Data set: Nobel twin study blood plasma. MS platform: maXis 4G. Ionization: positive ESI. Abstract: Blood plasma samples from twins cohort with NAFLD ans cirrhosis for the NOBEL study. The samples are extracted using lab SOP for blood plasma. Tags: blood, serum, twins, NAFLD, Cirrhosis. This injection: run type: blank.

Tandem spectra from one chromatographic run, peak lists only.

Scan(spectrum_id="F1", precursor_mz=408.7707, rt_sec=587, data={83.0867: 0.38, 99.1189: 0.19, 124.9937: 0.25, 163.0166: 0.38, 167.0862: 0.19, 184.0742: 1.00, 231.0500: 0.20, 264.2733: 0.50, 265.2574: 0.19, 343.1920: 0.33, 353.2200: 0.24, 391.3146: 0.28, 397.3359: 0.32, 398.3285: 0.22})

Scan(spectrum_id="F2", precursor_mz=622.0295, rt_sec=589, data={101.0726: 0.03, 219.1709: 0.03, 224.9625: 0.02, 245.9350: 0.03, 329.9565: 0.03, 331.9566: 0.05, 393.9742: 0.03, 415.9707: 0.03, 477.9930: 0.03, 485.2697: 0.03, 540.0071: 0.12, 558.0193: 0.04, 607.9681: 0.02, 622.0265: 1.00})

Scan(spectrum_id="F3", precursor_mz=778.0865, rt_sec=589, data={86.0966: 0.04, 125.0002: 0.10, 146.9812: 0.06, 184.0735: 1.00})

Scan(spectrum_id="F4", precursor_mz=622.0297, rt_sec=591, data={210.9171: 0.06, 228.9088: 0.06, 245.9352: 0.08, 265.9412: 0.04, 267.9405: 0.07, 274.9290: 0.07, 287.9491: 0.05, 289.9377: 0.07, 349.9670: 0.04, 351.9599: 0.05, 393.9693: 0.06, 476.0038: 0.05, 540.0059: 0.15, 622.0312: 1.00})

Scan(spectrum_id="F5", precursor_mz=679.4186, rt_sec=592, data={123.0391: 0.02, 152.0829: 0.01, 153.0049: 0.01, 184.0731: 0.03, 219.1709: 0.02, 290.2249: 0.01, 394.2285: 0.02, 401.2294: 0.01, 478.3375: 0.01, 482.7581: 0.02, 677.1813: 0.01, 677.3984: 0.08, 677.5321: 0.01, 679.4186: 1.00})

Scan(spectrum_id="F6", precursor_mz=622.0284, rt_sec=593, data={186.9574: 0.04, 209.9546: 0.04, 229.9174: 0.07, 243.9416: 0.05, 247.9282: 0.05, 248.9787: 0.05, 267.9468: 0.06, 336.9517: 0.04, 356.7128: 0.05, 391.9778: 0.05, 477.9955: 0.07, 540.0117: 0.19, 558.0219: 0.08, 622.0284: 1.00})

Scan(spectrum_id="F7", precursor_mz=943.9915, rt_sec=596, data={104.1106: 0.18, 175.0109: 0.16, 224.9484: 0.18, 393.1992: 0.15, 485.6801: 0.20, 524.2579: 0.18, 621.4895: 0.43, 724.3083: 0.16, 782.5603: 0.48, 800.5392: 0.27, 805.5504: 0.35, 808.6118: 0.16, 931.0660: 0.17, 943.9932: 1.00})

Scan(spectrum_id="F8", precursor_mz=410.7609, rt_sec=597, data={86.0952: 0.17, 98.9764: 0.11, 125.0013: 0.21, 134.9896: 0.11, 152.9942: 0.21, 184.0740: 0.42, 184.9858: 0.12, 232.9925: 0.17, 240.0942: 0.15, 343.1995: 1.00, 344.1989: 0.39, 344.2795: 0.13, 387.7536: 0.11, 401.9754: 0.11})

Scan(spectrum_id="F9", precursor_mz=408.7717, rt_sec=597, data={86.0987: 0.54, 172.9940: 0.29, 184.0751: 1.00, 193.0535: 0.24, 241.0754: 0.19, 262.2657: 0.19, 263.2617: 0.23, 264.2682: 0.34, 301.1604: 0.22, 337.1996: 0.19, 343.1965: 0.67, 361.2043: 0.28, 378.2563: 0.45, 378.7388: 0.20})

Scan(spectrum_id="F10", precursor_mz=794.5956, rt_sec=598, data={125.0000: 0.05, 146.9815: 0.04, 184.0737: 1.00, 185.0752: 0.07, 782.5704: 0.10, 783.5820: 0.04, 792.5936: 0.08, 794.6060: 0.10})

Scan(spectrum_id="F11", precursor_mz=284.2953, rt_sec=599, data={79.0526: 0.04, 98.0563: 0.04, 101.0608: 0.11, 125.0647: 0.06, 144.1402: 0.07, 173.0483: 0.04, 241.2761: 0.07, 243.1482: 0.04, 256.0646: 0.04, 261.8916: 0.07, 267.2977: 0.06, 271.0472: 0.04, 282.2250: 0.04, 284.2971: 1.00})

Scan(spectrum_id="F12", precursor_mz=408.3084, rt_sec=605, data={81.0192: 0.21, 164.1020: 0.10, 184.0711: 0.34, 206.1132: 0.08, 206.1525: 0.14, 220.1678: 0.10, 221.1757: 0.43, 236.1600: 0.18, 250.1793: 1.00, 251.1822: 0.21, 266.1740: 0.13, 343.1980: 0.10, 348.7899: 0.08, 406.2951: 0.14})

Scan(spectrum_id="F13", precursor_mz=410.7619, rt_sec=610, data={86.0972: 0.22, 125.0045: 0.18, 163.0163: 0.22, 184.0618: 0.12, 185.0557: 0.14, 197.0548: 0.11, 213.0457: 0.14, 264.2704: 0.17, 293.2154: 0.14, 343.1932: 1.00, 344.1922: 0.34, 348.1923: 0.15, 353.2993: 0.28, 361.2076: 0.87})

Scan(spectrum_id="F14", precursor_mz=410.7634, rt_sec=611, data={184.0750: 0.17, 232.0830: 0.21, 319.1925: 0.21, 339.2130: 0.22, 342.2401: 0.13, 343.1949: 1.00, 344.1979: 0.51, 357.1966: 0.14, 361.2111: 0.68, 362.2126: 0.28, 363.0800: 0.15, 363.2154: 0.13, 371.7752: 0.18, 410.7584: 0.53})

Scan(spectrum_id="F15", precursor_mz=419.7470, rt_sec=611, data={86.0953: 0.81, 163.0224: 0.23, 184.0736: 1.00, 199.0327: 0.18, 211.0211: 0.18, 223.0217: 0.25, 231.0353: 0.20, 263.0574: 0.24, 358.1716: 0.30, 361.1632: 0.37, 362.1702: 0.49, 364.1641: 0.20, 367.2005: 0.27, 417.3375: 0.22})

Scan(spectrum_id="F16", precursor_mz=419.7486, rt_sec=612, data={136.9944: 0.44, 163.0137: 0.80, 181.0277: 0.66, 184.0746: 0.76, 185.0068: 1.00, 191.0092: 0.49, 191.0365: 0.68, 213.0159: 0.44, 243.0467: 0.46, 263.0641: 0.46, 339.2190: 0.45, 361.1640: 0.71, 362.1691: 0.41, 417.3455: 0.47})

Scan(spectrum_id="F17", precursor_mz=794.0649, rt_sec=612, data={86.0963: 0.07, 124.9999: 0.09, 146.9813: 0.08, 184.0732: 1.00, 185.0742: 0.07, 599.4993: 0.05, 622.4877: 0.04, 782.5629: 0.13, 783.5723: 0.07})

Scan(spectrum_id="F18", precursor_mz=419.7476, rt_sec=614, data={86.0976: 0.67, 165.0249: 0.37, 175.0017: 0.40, 177.0219: 0.42, 184.0707: 1.00, 189.0073: 0.29, 201.0198: 0.34, 215.0191: 0.32, 223.0226: 0.59, 229.0448: 0.45, 230.0443: 0.29, 239.0451: 0.32, 241.0451: 0.38, 361.1680: 0.86})

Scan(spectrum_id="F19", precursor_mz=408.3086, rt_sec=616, data={81.0165: 0.43, 86.0970: 0.35, 94.0248: 0.24, 150.0885: 0.20, 178.1208: 0.25, 184.0734: 0.97, 206.1521: 0.22, 221.1814: 0.52, 222.1779: 0.25, 236.1613: 0.80, 250.1780: 1.00, 264.2719: 0.25, 266.1757: 0.50, 343.1948: 0.23})

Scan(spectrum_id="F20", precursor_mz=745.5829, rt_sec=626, data={184.0734: 1.00, 185.0757: 0.07, 341.3069: 0.10, 381.3001: 0.37, 382.3011: 0.57, 383.3055: 0.45, 384.3062: 0.16, 387.2761: 0.22, 387.7766: 0.14, 388.2752: 0.13, 388.7745: 0.06, 433.2448: 0.09, 566.4282: 0.11, 745.5854: 0.07})

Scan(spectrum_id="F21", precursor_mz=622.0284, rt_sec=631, data={123.9960: 0.03, 184.0750: 0.04, 227.9231: 0.04, 245.9374: 0.05, 247.9161: 0.03, 267.9412: 0.07, 269.9338: 0.05, 309.9480: 0.04, 332.9625: 0.04, 351.9698: 0.03, 475.9950: 0.04, 477.9806: 0.06, 540.0073: 0.13, 622.0294: 1.00})

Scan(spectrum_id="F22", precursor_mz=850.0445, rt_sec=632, data={86.0972: 0.10, 184.0744: 0.49, 225.0076: 0.08, 225.9288: 0.08, 247.9244: 0.09, 431.9609: 0.08, 675.9813: 0.08, 721.5002: 0.08, 782.5565: 0.11, 808.0031: 1.00, 809.0107: 0.09, 846.5358: 0.08, 847.6719: 0.09, 850.0457: 0.32})

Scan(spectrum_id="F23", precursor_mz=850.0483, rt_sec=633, data={87.0997: 0.08, 146.9809: 0.08, 184.0731: 0.32, 185.0715: 0.12, 236.9592: 0.08, 305.9883: 0.08, 575.5113: 0.10, 672.5034: 0.06, 675.9828: 0.08, 676.9799: 0.06, 780.5610: 0.06, 808.0002: 1.00, 809.0060: 0.13, 850.0457: 0.17})

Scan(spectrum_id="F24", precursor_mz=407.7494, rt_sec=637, data={86.0959: 0.41, 124.9995: 0.39, 150.9799: 0.11, 163.0161: 0.32, 170.9944: 0.12, 174.9898: 0.21, 184.0720: 0.56, 188.9928: 0.11, 225.0466: 0.11, 334.1612: 0.13, 337.1670: 1.00, 338.1688: 0.18, 339.1633: 0.33, 407.7487: 0.17})

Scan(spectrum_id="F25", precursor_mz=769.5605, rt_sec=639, data={125.0002: 0.05, 146.9817: 0.05, 184.0733: 1.00, 185.0762: 0.04, 627.5288: 0.06, 758.5690: 0.11, 759.5703: 0.05})

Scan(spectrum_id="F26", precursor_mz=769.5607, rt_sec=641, data={124.9992: 0.06, 146.9814: 0.08, 184.0737: 1.00, 185.0769: 0.04, 627.5376: 0.05, 758.5712: 0.16, 759.5737: 0.07})

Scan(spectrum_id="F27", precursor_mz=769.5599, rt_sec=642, data={125.0003: 0.05, 146.9815: 0.11, 184.0736: 1.00, 185.0765: 0.06, 597.4849: 0.06, 627.5319: 0.08, 758.5694: 0.17, 759.5735: 0.06})

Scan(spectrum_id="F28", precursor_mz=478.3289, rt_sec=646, data={86.0935: 0.08, 118.9632: 0.07, 144.0895: 0.10, 153.9972: 0.07, 163.0149: 0.18, 184.0747: 0.09, 215.1066: 0.09, 242.2872: 0.07, 293.0918: 0.08, 317.0143: 0.08, 330.1239: 0.11, 442.4736: 0.09, 471.0673: 0.08, 478.3263: 1.00})

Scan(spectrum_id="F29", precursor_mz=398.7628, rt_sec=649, data={86.0960: 0.20, 124.9982: 0.09, 184.0747: 0.17, 241.0855: 0.13, 262.1264: 0.09, 313.1402: 0.12, 313.2074: 0.18, 319.2025: 0.37, 320.1942: 0.26, 321.2117: 0.10, 337.2057: 1.00, 338.1969: 0.08, 355.2124: 0.43, 359.2189: 0.09})

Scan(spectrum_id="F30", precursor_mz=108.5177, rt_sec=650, data={88.0032: 1.00, 96.0087: 0.96, 97.0057: 0.50, 106.0139: 0.91})

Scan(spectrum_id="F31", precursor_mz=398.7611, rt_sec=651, data={86.0955: 0.10, 125.0003: 0.17, 146.0765: 0.09, 179.0745: 0.07, 184.0711: 0.07, 216.9774: 0.08, 264.0002: 0.10, 319.1956: 0.16, 331.2165: 0.09, 337.2046: 1.00, 338.1999: 0.15, 356.1948: 0.07, 390.3350: 0.08, 398.7613: 0.20})

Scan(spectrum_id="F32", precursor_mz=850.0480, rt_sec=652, data={86.0956: 0.09, 146.9845: 0.08, 184.0734: 1.00, 232.9232: 0.08, 478.3185: 0.08, 502.3337: 0.13, 721.4708: 0.08, 758.5800: 0.08, 780.5496: 0.18, 782.5375: 0.09, 782.5829: 0.09, 807.9962: 0.80, 847.6445: 0.07, 850.0423: 0.13})

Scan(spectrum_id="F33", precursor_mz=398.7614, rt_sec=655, data={79.0535: 0.10, 123.1136: 0.09, 124.9995: 0.30, 157.1556: 0.09, 163.0217: 0.21, 183.1785: 0.14, 184.0725: 0.15, 262.2576: 0.13, 263.2608: 0.11, 319.2050: 0.26, 331.2136: 0.10, 337.2066: 1.00, 338.2057: 0.17, 351.1881: 0.10})

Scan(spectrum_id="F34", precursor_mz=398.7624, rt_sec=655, data={86.0982: 0.17, 163.0148: 0.10, 184.0713: 0.40, 262.2522: 0.12, 273.0928: 0.10, 311.0568: 0.10, 319.1884: 0.31, 320.2032: 0.17, 321.1984: 0.11, 331.2148: 0.16, 337.2048: 1.00, 338.2097: 0.32, 339.2261: 0.24, 355.2135: 0.37})

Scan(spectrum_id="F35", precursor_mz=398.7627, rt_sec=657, data={163.0169: 0.25, 171.0389: 0.13, 179.1740: 0.19, 184.0787: 0.47, 216.9548: 0.13, 313.2053: 0.15, 319.2028: 0.37, 331.2124: 0.16, 337.2049: 1.00, 338.2045: 0.32, 339.2123: 0.15, 349.3550: 0.12, 357.2346: 0.14, 392.3492: 0.12})

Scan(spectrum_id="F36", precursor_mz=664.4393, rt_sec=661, data={89.0598: 0.07, 133.0848: 0.21, 156.9772: 0.07, 252.0517: 0.10, 309.1130: 0.08, 439.2043: 0.12, 506.4330: 0.07, 527.7891: 0.11, 571.3964: 0.09, 627.4035: 0.07, 661.4193: 0.09, 661.6956: 0.13, 661.9492: 0.24, 664.4399: 1.00})

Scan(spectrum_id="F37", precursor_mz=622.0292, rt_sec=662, data={89.0625: 0.05, 155.1002: 0.05, 177.1175: 0.09, 223.9372: 0.05, 250.9062: 0.05, 267.9364: 0.07, 267.9598: 0.06, 289.9385: 0.07, 309.9521: 0.06, 475.9914: 0.09, 478.0002: 0.06, 539.9982: 0.09, 620.4166: 0.34, 622.0289: 1.00})

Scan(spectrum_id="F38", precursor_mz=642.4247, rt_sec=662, data={85.0991: 0.07, 133.0811: 0.10, 137.0606: 0.07, 153.0026: 0.07, 262.1229: 0.06, 276.1556: 0.07, 337.1592: 0.08, 358.2595: 0.07, 401.2833: 0.08, 600.7269: 0.07, 605.4876: 0.07, 639.9587: 0.12, 640.4465: 0.16, 642.4258: 1.00})

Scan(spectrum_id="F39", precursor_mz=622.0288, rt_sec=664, data={228.9134: 0.06, 229.9246: 0.05, 331.9490: 0.05, 393.9741: 0.04, 413.9757: 0.06, 455.9869: 0.04, 477.9993: 0.05, 540.0048: 0.08, 611.8229: 0.05, 619.4822: 0.05, 620.4113: 1.00, 622.0298: 0.90})

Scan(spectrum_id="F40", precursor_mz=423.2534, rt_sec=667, data={170.9941: 0.41, 172.9881: 0.42, 174.9902: 0.58, 185.0110: 0.38, 189.0073: 0.41, 203.0191: 0.60, 237.1127: 0.42, 335.1594: 0.47, 339.1636: 0.39, 359.2045: 1.00, 360.2083: 0.38, 377.2232: 0.46, 379.2215: 0.46, 395.2288: 0.71})

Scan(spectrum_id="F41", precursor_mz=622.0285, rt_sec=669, data={194.9846: 0.04, 204.9725: 0.03, 205.9616: 0.03, 227.9303: 0.05, 243.9408: 0.05, 246.9212: 0.04, 246.9737: 0.04, 311.9476: 0.05, 331.9532: 0.04, 393.9715: 0.10, 475.9940: 0.05, 477.9924: 0.03, 540.0052: 0.08, 622.0281: 1.00})

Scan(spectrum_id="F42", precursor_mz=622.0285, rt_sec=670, data={184.0692: 0.05, 227.9266: 0.04, 228.9102: 0.05, 287.9530: 0.05, 291.9380: 0.04, 309.9473: 0.04, 329.9584: 0.03, 351.9557: 0.03, 414.9663: 0.03, 477.9911: 0.07, 540.0060: 0.14, 558.0174: 0.05, 619.5002: 0.04, 622.0284: 1.00})

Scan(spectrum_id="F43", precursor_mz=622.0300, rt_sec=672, data={185.9485: 0.08, 197.0153: 0.05, 206.9707: 0.05, 212.9190: 0.09, 227.9257: 0.04, 287.9500: 0.06, 290.0063: 0.05, 331.9522: 0.10, 351.9602: 0.05, 393.9683: 0.06, 477.9852: 0.07, 540.0090: 0.06, 558.0217: 0.06, 622.0262: 1.00})

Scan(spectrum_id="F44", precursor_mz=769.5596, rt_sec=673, data={124.9997: 0.07, 146.9805: 0.05, 184.0732: 1.00, 185.0763: 0.09, 597.4799: 0.04, 627.5366: 0.07, 758.5710: 0.17, 759.5668: 0.08})

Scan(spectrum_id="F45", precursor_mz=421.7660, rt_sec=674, data={86.0957: 0.63, 97.0985: 0.28, 163.0160: 0.57, 166.0547: 0.23, 170.9919: 0.36, 174.9933: 0.29, 181.0249: 0.30, 182.9960: 0.26, 184.0730: 0.57, 213.0444: 0.32, 337.1749: 1.00, 338.1666: 0.54, 340.1716: 0.34, 421.7660: 0.51})

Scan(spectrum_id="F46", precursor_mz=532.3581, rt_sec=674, data={89.0565: 0.09, 91.0552: 0.09, 165.0215: 0.08, 173.0153: 0.12, 188.1066: 0.13, 189.9781: 0.09, 311.2186: 0.08, 336.1453: 0.09, 343.9200: 0.08, 395.7619: 0.13, 396.1105: 0.07, 420.2762: 0.07, 521.8760: 0.10, 532.3562: 1.00})

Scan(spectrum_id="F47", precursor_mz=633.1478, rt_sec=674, data={173.0108: 0.08, 192.9735: 0.06, 207.2097: 0.08, 221.0332: 0.06, 225.0386: 0.12, 230.9791: 0.06, 328.7634: 0.08, 355.0568: 0.12, 356.0787: 0.12, 357.0507: 0.07, 373.0993: 0.06, 446.1284: 0.07, 592.3005: 0.06, 633.1544: 1.00})

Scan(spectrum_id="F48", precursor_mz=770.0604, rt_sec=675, data={125.0009: 0.04, 146.9819: 0.09, 184.0736: 1.00, 627.5358: 0.04, 758.5780: 0.10, 759.5766: 0.04})

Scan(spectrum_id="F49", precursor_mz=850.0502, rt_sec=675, data={164.9635: 0.10, 184.0731: 1.00, 185.0743: 0.10, 319.9404: 0.08, 478.3180: 0.09, 502.3232: 0.16, 503.3401: 0.15, 543.9564: 0.11, 552.0325: 0.09, 758.5722: 0.12, 780.5405: 0.16, 808.0004: 0.91, 808.9989: 0.16, 848.5137: 0.08})

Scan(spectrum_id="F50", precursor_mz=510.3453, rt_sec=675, data={134.0850: 0.09, 166.0816: 0.12, 188.1041: 0.11, 207.0118: 0.06, 210.1111: 0.08, 255.1425: 0.07, 274.2630: 0.05, 283.2641: 0.04, 356.0177: 0.07, 426.8293: 0.04, 463.2398: 0.06, 502.3132: 0.05, 508.3586: 0.10, 510.3472: 1.00})

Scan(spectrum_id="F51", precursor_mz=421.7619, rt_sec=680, data={81.0691: 0.23, 86.0986: 0.26, 125.0000: 0.25, 154.9628: 0.22, 163.0143: 0.28, 174.9937: 0.24, 176.9891: 0.42, 184.0736: 0.60, 191.0033: 0.27, 223.0989: 0.23, 225.0406: 0.26, 337.1652: 1.00, 339.1750: 0.25, 421.7660: 0.24})

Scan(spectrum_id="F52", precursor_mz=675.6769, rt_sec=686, data={81.0634: 0.13, 93.0686: 0.16, 107.0844: 0.11, 125.0876: 0.14, 125.1348: 0.09, 142.1253: 0.16, 184.0518: 0.11, 184.0738: 0.34, 303.3185: 0.14, 338.3433: 1.00, 339.3444: 0.27, 371.2742: 0.12, 560.4529: 0.12, 628.2856: 0.14})

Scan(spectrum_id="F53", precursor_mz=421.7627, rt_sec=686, data={86.0954: 0.31, 95.0867: 0.19, 125.0013: 0.25, 163.0173: 0.25, 169.0157: 0.16, 170.9943: 0.21, 174.9892: 0.16, 184.0735: 0.66, 184.9826: 0.16, 189.0048: 0.22, 337.1704: 1.00, 339.1537: 0.18, 339.1701: 0.22, 340.1628: 0.16})

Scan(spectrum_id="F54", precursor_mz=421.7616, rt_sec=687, data={86.0969: 0.55, 124.9982: 0.23, 181.0245: 0.17, 183.0344: 0.18, 184.0729: 0.42, 185.0139: 0.18, 201.0036: 0.16, 207.0667: 0.13, 225.0437: 0.19, 240.0966: 0.14, 337.1665: 1.00, 338.1670: 0.42, 339.1654: 0.44, 421.7568: 0.20})

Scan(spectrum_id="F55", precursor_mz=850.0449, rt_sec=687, data={86.0842: 0.10, 103.0753: 0.06, 184.0733: 1.00, 324.9383: 0.07, 502.3235: 0.14, 575.5093: 0.07, 576.5014: 0.10, 597.4842: 0.15, 758.5640: 0.10, 780.5637: 0.14, 807.9308: 0.08, 808.0021: 0.66, 808.9969: 0.11, 850.0534: 0.13})

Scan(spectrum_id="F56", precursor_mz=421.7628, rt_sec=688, data={86.0964: 0.50, 124.9997: 0.35, 163.0148: 0.75, 170.9967: 0.43, 181.0249: 0.42, 184.0746: 1.00, 185.0130: 0.24, 189.0022: 0.28, 239.0550: 0.27, 253.0714: 0.25, 334.1744: 0.24, 337.1641: 0.78, 338.1717: 0.31, 339.1655: 0.57})

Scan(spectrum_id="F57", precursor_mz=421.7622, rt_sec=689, data={125.0009: 0.37, 163.0202: 0.14, 174.9908: 0.18, 184.0743: 0.51, 185.0138: 0.14, 189.0066: 0.14, 201.0040: 0.13, 203.0213: 0.15, 334.1703: 0.14, 335.1645: 0.11, 337.1674: 1.00, 338.1677: 0.16, 339.1591: 0.23, 421.7574: 0.18})

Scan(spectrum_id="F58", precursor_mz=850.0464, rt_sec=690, data={86.0938: 0.05, 124.9993: 0.14, 173.0074: 0.06, 184.0737: 1.00, 354.9942: 0.06, 481.9213: 0.06, 502.3353: 0.10, 575.5103: 0.12, 597.4814: 0.08, 675.9828: 0.06, 780.5674: 0.08, 781.5665: 0.06, 808.0033: 0.55, 809.0233: 0.10})

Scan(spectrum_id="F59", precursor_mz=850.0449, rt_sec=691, data={81.0710: 0.06, 125.0015: 0.10, 184.0726: 1.00, 185.0760: 0.07, 245.9358: 0.05, 502.3337: 0.09, 575.5038: 0.18, 601.5214: 0.07, 675.9794: 0.08, 780.5450: 0.06, 781.5667: 0.05, 808.0024: 0.49, 809.0121: 0.05, 843.2209: 0.05})

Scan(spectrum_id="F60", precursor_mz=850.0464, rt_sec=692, data={86.0983: 0.09, 164.9501: 0.05, 184.0731: 1.00, 236.9630: 0.06, 502.3300: 0.08, 576.5052: 0.06, 675.9764: 0.05, 694.0002: 0.05, 780.5607: 0.14, 781.5632: 0.07, 808.0094: 0.52, 808.9988: 0.12, 846.6281: 0.06, 850.0357: 0.09})

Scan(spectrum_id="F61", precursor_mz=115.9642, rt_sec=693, data={92.9511: 0.13, 115.9639: 1.00})

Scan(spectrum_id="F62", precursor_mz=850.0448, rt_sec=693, data={86.0960: 0.07, 184.0739: 1.00, 319.9325: 0.05, 320.9301: 0.07, 357.9522: 0.07, 478.3234: 0.12, 502.3285: 0.05, 575.5157: 0.19, 675.9913: 0.06, 758.5868: 0.07, 780.5528: 0.06, 808.0018: 0.67, 808.9669: 0.06, 846.6272: 0.10})

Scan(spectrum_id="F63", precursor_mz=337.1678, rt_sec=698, data={114.0942: 0.37, 132.9941: 0.33, 167.0345: 0.32, 173.1520: 0.33, 187.0273: 0.44, 199.0044: 0.45, 209.1905: 0.32, 282.2847: 0.32, 284.2956: 0.64, 292.0697: 0.39, 294.1330: 0.35, 321.3158: 0.65, 335.2086: 0.46, 337.1670: 1.00})

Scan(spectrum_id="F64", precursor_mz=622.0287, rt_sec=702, data={226.9143: 0.03, 289.9414: 0.07, 309.9530: 0.03, 311.9420: 0.03, 331.9493: 0.07, 349.9670: 0.03, 475.9937: 0.07, 477.0071: 0.04, 479.0044: 0.03, 540.0074: 0.17, 558.0177: 0.04, 619.4950: 0.18, 620.5042: 0.08, 622.0315: 1.00})

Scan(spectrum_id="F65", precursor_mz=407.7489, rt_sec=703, data={86.0971: 0.20, 163.0183: 0.34, 174.9906: 0.46, 184.0744: 1.00, 199.0223: 0.18, 203.0246: 0.17, 215.0146: 0.19, 225.0415: 0.22, 262.2528: 0.18, 337.1711: 0.74, 338.1656: 0.23, 339.1656: 0.31, 340.1785: 0.19, 407.7512: 0.82})

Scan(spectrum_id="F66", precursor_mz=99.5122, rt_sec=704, data={79.0004: 0.10, 80.0009: 0.11, 83.9954: 0.08, 84.9937: 0.11, 87.9760: 0.11, 88.0056: 0.55, 89.0029: 0.08, 97.0092: 1.00})

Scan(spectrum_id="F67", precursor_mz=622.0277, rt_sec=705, data={184.0698: 0.05, 208.9870: 0.04, 212.9149: 0.04, 227.9912: 0.04, 229.9276: 0.05, 269.9340: 0.05, 289.9464: 0.05, 339.2560: 0.10, 413.9752: 0.05, 477.9934: 0.05, 540.0075: 0.10, 619.4836: 0.18, 620.4914: 0.14, 622.0300: 1.00})

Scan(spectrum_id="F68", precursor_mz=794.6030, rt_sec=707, data={124.9997: 0.06, 184.0732: 1.00, 185.0780: 0.05, 792.5917: 0.10, 794.6053: 0.13})

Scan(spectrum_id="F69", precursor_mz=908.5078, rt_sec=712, data={146.9771: 0.09, 184.0730: 0.34, 203.8901: 0.09, 246.9063: 0.13, 283.0203: 0.19, 303.9901: 0.09, 305.9805: 1.00, 307.0007: 0.15, 307.9809: 0.11, 628.5316: 0.08, 639.4935: 0.08, 758.5793: 0.08, 906.4995: 0.36, 908.5123: 0.50})

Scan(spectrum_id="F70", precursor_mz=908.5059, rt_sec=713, data={104.1083: 0.08, 184.0727: 0.26, 257.9573: 0.09, 283.0273: 0.16, 303.9919: 0.11, 305.9824: 1.00, 306.9781: 0.13, 307.9806: 0.07, 603.5291: 0.14, 627.5630: 0.07, 780.5614: 0.06, 887.4896: 0.07, 906.4911: 0.45, 908.5003: 0.38})

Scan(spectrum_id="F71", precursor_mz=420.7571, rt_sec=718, data={86.0997: 0.43, 163.0177: 0.34, 181.0258: 0.27, 183.0173: 0.26, 184.0736: 0.81, 189.0064: 0.54, 191.0355: 0.45, 213.0435: 0.26, 267.0695: 0.28, 337.1682: 1.00, 339.1632: 0.41, 361.1608: 0.35, 363.1811: 0.59, 420.7553: 0.49})

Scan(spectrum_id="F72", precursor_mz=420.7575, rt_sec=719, data={86.0970: 0.38, 109.1002: 0.28, 125.0005: 0.27, 143.0005: 0.24, 163.0128: 0.33, 166.9984: 0.24, 174.9893: 0.24, 184.0756: 1.00, 189.0034: 0.27, 199.0288: 0.26, 337.1672: 0.98, 339.1659: 0.28, 363.1824: 0.25, 419.2542: 0.23})

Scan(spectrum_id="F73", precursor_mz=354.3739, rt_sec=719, data={81.0698: 0.09, 109.0645: 0.08, 148.0831: 0.07, 184.0747: 0.12, 197.1911: 0.09, 216.0038: 0.07, 217.0736: 0.06, 235.0721: 0.07, 310.9648: 0.06, 315.8194: 0.17, 337.2331: 0.09, 352.1754: 0.08, 352.3618: 0.07, 354.3711: 1.00})

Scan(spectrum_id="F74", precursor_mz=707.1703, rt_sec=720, data={124.9980: 0.11, 184.0751: 0.69, 225.0463: 0.17, 266.9974: 0.07, 268.9892: 0.06, 299.0760: 0.10, 357.0656: 0.10, 371.1002: 0.05, 372.0967: 0.05, 374.1021: 0.08, 430.0779: 0.06, 431.0721: 0.08, 703.5761: 0.06, 707.1683: 1.00})

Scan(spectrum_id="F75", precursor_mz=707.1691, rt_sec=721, data={125.0024: 0.08, 184.0737: 0.96, 223.0612: 0.08, 225.0425: 0.08, 281.0538: 0.06, 285.0084: 0.08, 299.0617: 0.09, 355.0656: 0.11, 371.0977: 0.06, 372.0945: 0.06, 447.1238: 0.07, 703.5818: 0.09, 704.5798: 0.08, 707.1717: 1.00})

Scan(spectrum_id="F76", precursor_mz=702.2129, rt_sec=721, data={184.0727: 1.00, 207.0336: 0.18, 223.0627: 0.25, 225.0444: 0.23, 285.0097: 0.23, 299.0630: 0.35, 300.0626: 0.12, 355.0692: 0.42, 356.0690: 0.20, 371.1006: 0.54, 372.1038: 0.16, 429.0855: 0.11, 445.1242: 0.16, 446.1134: 0.11})

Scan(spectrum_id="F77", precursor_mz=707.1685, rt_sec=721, data={149.0443: 0.08, 184.0733: 0.59, 226.0430: 0.05, 281.0487: 0.07, 285.0070: 0.07, 300.0589: 0.05, 371.0990: 0.09, 372.1000: 0.06, 373.1000: 0.08, 445.1200: 0.07, 446.1218: 0.05, 447.1199: 0.05, 704.5807: 0.07, 707.1691: 1.00})

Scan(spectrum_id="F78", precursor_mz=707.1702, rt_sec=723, data={124.9998: 0.13, 184.0737: 1.00, 185.0706: 0.06, 284.0298: 0.05, 285.0222: 0.05, 287.0103: 0.07, 357.0524: 0.04, 373.0984: 0.06, 579.9805: 0.04, 703.5631: 0.08, 704.5704: 0.11, 705.5837: 0.06, 707.1686: 0.60})

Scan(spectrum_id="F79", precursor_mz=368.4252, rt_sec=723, data={85.1033: 0.05, 111.1164: 0.04, 183.0812: 0.07, 184.0738: 0.25, 193.0850: 0.05, 212.0694: 0.04, 219.1307: 0.04, 236.2416: 0.07, 264.2647: 0.06, 277.1833: 0.04, 297.1141: 0.06, 358.3047: 0.06, 366.1565: 0.07, 368.4247: 1.00})

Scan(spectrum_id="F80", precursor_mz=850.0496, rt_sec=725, data={104.1093: 0.09, 124.9996: 0.11, 184.0737: 1.00, 185.0791: 0.08, 186.0736: 0.06, 295.9723: 0.08, 563.9564: 0.06, 575.4977: 0.10, 597.4759: 0.05, 675.9911: 0.06, 808.0012: 0.48, 809.0066: 0.17, 833.6071: 0.06, 850.0454: 0.07})

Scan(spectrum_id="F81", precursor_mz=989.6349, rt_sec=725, data={149.0585: 0.83, 163.1140: 0.75, 173.0786: 0.38, 259.1709: 1.00, 321.1297: 0.67, 375.9242: 0.46, 377.2000: 0.57, 415.1699: 0.76, 543.2598: 0.50, 599.3184: 0.40, 709.3209: 0.46, 765.3729: 0.58, 766.3748: 0.37, 821.4487: 0.55})

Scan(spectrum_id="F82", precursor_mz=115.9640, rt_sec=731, data={115.0497: 0.07, 115.0851: 0.04, 115.9639: 1.00, 116.0712: 0.35})

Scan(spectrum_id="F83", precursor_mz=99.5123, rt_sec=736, data={75.0229: 0.10, 83.9936: 0.30, 88.0039: 0.40, 97.0091: 1.00, 98.0059: 0.14})

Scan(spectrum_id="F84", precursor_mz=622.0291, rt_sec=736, data={227.9224: 0.04, 231.9653: 0.04, 243.9362: 0.05, 245.9412: 0.04, 250.9140: 0.04, 265.9434: 0.04, 267.9423: 0.06, 274.9257: 0.04, 290.9318: 0.06, 331.9504: 0.06, 393.9644: 0.07, 540.0085: 0.13, 618.4368: 0.05, 622.0296: 1.00})

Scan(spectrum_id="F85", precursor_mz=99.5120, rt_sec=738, data={84.0010: 0.63, 88.0044: 1.00, 92.9453: 0.31, 97.0084: 0.76, 98.0039: 0.52})

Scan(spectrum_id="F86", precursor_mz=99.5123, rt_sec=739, data={78.9972: 0.39, 83.9933: 0.09, 88.0043: 0.67, 97.0103: 1.00, 98.0075: 0.46})

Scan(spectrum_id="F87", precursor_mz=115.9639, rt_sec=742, data={92.9465: 0.18, 115.9636: 1.00})

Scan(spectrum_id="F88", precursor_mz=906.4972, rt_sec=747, data={86.0972: 0.06, 104.1062: 0.06, 146.9826: 0.17, 184.0737: 0.14, 228.8938: 0.05, 246.9046: 0.14, 275.9647: 0.06, 283.0190: 0.22, 303.9828: 0.06, 305.9802: 1.00, 307.9894: 0.10, 528.3619: 0.07, 786.6487: 0.05, 906.4968: 0.40})

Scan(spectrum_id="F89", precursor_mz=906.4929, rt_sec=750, data={104.1067: 0.10, 125.0006: 0.06, 146.9828: 0.06, 184.0744: 0.24, 246.9033: 0.07, 283.0244: 0.12, 288.9704: 0.05, 303.9884: 0.06, 305.9791: 1.00, 306.9844: 0.16, 629.5516: 0.05, 885.5027: 0.06, 902.6448: 0.06, 906.4922: 0.30})

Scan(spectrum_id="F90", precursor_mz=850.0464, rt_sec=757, data={125.0020: 0.09, 146.9814: 0.12, 184.0739: 0.70, 185.0763: 0.09, 245.9377: 0.11, 248.9175: 0.08, 299.9275: 0.07, 445.1166: 0.06, 451.9594: 0.06, 675.9792: 0.07, 808.0043: 1.00, 809.0060: 0.17, 810.0134: 0.08, 850.0549: 0.14})

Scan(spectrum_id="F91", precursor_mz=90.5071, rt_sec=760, data={78.9994: 0.53, 83.9978: 0.30, 84.9452: 0.14, 88.0045: 1.00, 89.0047: 0.43})
